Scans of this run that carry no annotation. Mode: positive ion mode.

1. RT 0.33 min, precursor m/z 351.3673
[
[98.100,43]
[115.985,34]
[123.930,24]
[142.122,71]
[143.983,28]
[160.063,28]
[160.131,100]
[162.167,21]
[170.793,37]
[180.028,25]
[183.028,29]
[189.086,26]
[190.050,43]
[214.156,28]
[217.087,34]
[218.173,65]
[219.176,28]
[232.972,32]
[233.973,33]
[234.183,49]
[241.943,23]
[244.886,21]
[245.026,35]
[245.073,33]
[246.002,23]
[246.977,37]
[247.177,22]
[254.758,26]
[266.040,37]
[274.996,25]
[276.043,39]
[295.290,32]
[298.032,35]
[324.014,32]
[332.264,34]
[349.199,35]
]

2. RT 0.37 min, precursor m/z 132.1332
[
[98.023,28]
[99.012,28]
[103.052,32]
[104.060,35]
[104.941,13]
[110.975,40]
[111.019,42]
[112.028,26]
[113.964,100]
[115.102,25]
[116.035,23]
[116.075,23]
[129.948,39]
[130.049,85]
]

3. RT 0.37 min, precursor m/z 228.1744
[
[97.970,75]
[117.937,84]
[128.952,23]
[132.101,52]
[133.051,67]
[133.095,51]
[136.982,23]
[139.032,84]
[140.908,75]
[141.958,75]
[142.980,41]
[148.061,46]
[151.034,62]
[155.021,100]
[155.133,36]
[157.985,36]
[167.064,69]
[171.967,57]
[173.015,80]
[177.055,72]
[183.149,72]
[184.920,52]
[185.196,20]
[185.909,80]
[186.996,62]
[187.118,38]
[189.951,52]
[199.040,77]
[199.081,26]
[200.070,79]
[201.028,85]
[203.059,74]
[209.149,31]
[222.227,20]
[226.072,74]
]

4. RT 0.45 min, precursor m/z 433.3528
[
[211.920,37]
[228.119,100]
[229.124,35]
[237.066,36]
[239.046,5]
[241.062,38]
[283.163,33]
[303.921,22]
[303.969,21]
[306.845,21]
[311.161,25]
[344.042,27]
[346.149,35]
[348.158,30]
[359.170,25]
[363.247,25]
]

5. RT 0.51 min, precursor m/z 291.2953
[
[76.060,26]
[84.933,25]
[90.048,29]
[112.072,28]
[140.158,10]
[143.127,28]
[147.101,21]
[155.805,8]
[155.907,15]
[157.082,24]
[160.133,100]
[160.921,12]
[161.059,18]
[161.135,31]
[164.987,25]
[175.073,25]
[200.974,31]
[202.144,31]
[204.960,34]
[214.908,18]
[217.113,21]
[228.072,25]
[242.058,37]
[273.214,45]
]

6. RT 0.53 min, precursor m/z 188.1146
[
[91.052,34]
[94.026,49]
[97.989,38]
[115.059,67]
[117.068,45]
[118.080,50]
[128.950,38]
[141.958,55]
[143.072,45]
[144.980,100]
[146.058,25]
[147.959,33]
[148.958,36]
[153.029,41]
[163.935,52]
[165.983,65]
[169.013,51]
[171.191,44]
[172.043,47]
[174.997,42]
]

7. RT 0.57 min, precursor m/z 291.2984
[
[109.055,15]
[115.149,16]
[136.017,15]
[144.100,17]
[156.014,6]
[160.133,100]
[222.010,18]
[225.968,24]
[273.211,12]
[289.117,16]
]

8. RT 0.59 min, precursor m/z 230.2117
[
[113.963,46]
[114.963,62]
[117.935,46]
[118.084,58]
[128.950,48]
[138.093,37]
[138.966,38]
[142.975,38]
[145.929,59]
[151.044,52]
[176.958,39]
[183.115,49]
[184.953,69]
[185.007,39]
[186.957,100]
[189.130,54]
[191.967,51]
[192.179,16]
[209.987,44]
[216.030,6]
[228.115,65]
]

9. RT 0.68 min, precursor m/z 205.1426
[
[97.025,19]
[116.973,24]
[118.062,27]
[118.838,9]
[131.952,16]
[133.079,24]
[141.954,17]
[142.063,27]
[143.074,36]
[144.098,23]
[146.058,37]
[162.967,23]
[162.997,28]
[163.936,31]
[170.060,26]
[184.961,29]
[186.955,22]
[186.977,10]
[188.070,100]
[188.116,14]
[189.026,38]
[189.073,34]
[190.168,14]
[203.152,35]
]

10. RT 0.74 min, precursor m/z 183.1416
[
[90.936,23]
[97.970,65]
[111.088,12]
[124.046,24]
[124.080,24]
[128.941,17]
[140.957,19]
[141.087,13]
[141.959,100]
[142.959,26]
[143.958,37]
[143.990,13]
[144.009,19]
[145.933,21]
[145.960,15]
[146.993,17]
[147.038,26]
[157.971,18]
[158.908,17]
[159.966,48]
[160.986,14]
[163.022,7]
[164.038,18]
[165.087,14]
[166.083,21]
[167.105,32]
[167.973,4]
[181.066,17]
[181.085,29]
]

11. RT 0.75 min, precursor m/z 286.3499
[
[143.113,77]
[158.051,90]
[172.979,92]
[183.098,67]
[194.001,79]
[210.189,23]
[216.855,83]
[224.985,85]
[226.019,98]
[242.851,100]
[250.989,94]
[264.967,92]
[266.251,100]
[271.169,73]
[283.264,73]
]

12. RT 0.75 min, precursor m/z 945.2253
[
[251.116,73]
[267.802,100]
[421.712,17]
[457.767,21]
[510.237,58]
[573.240,33]
[600.780,44]
[628.840,52]
[632.853,49]
[633.344,38]
[663.863,55]
[682.712,35]
[693.852,32]
[732.780,68]
[735.972,62]
[736.922,53]
[754.488,61]
[762.077,42]
[777.734,56]
[780.494,58]
[810.784,61]
[846.644,45]
[853.914,55]
[871.681,49]
[878.880,44]
[915.917,82]
[922.022,20]
[943.497,86]
]

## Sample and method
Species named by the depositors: Homo sapiens
Acquired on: maXis
Project: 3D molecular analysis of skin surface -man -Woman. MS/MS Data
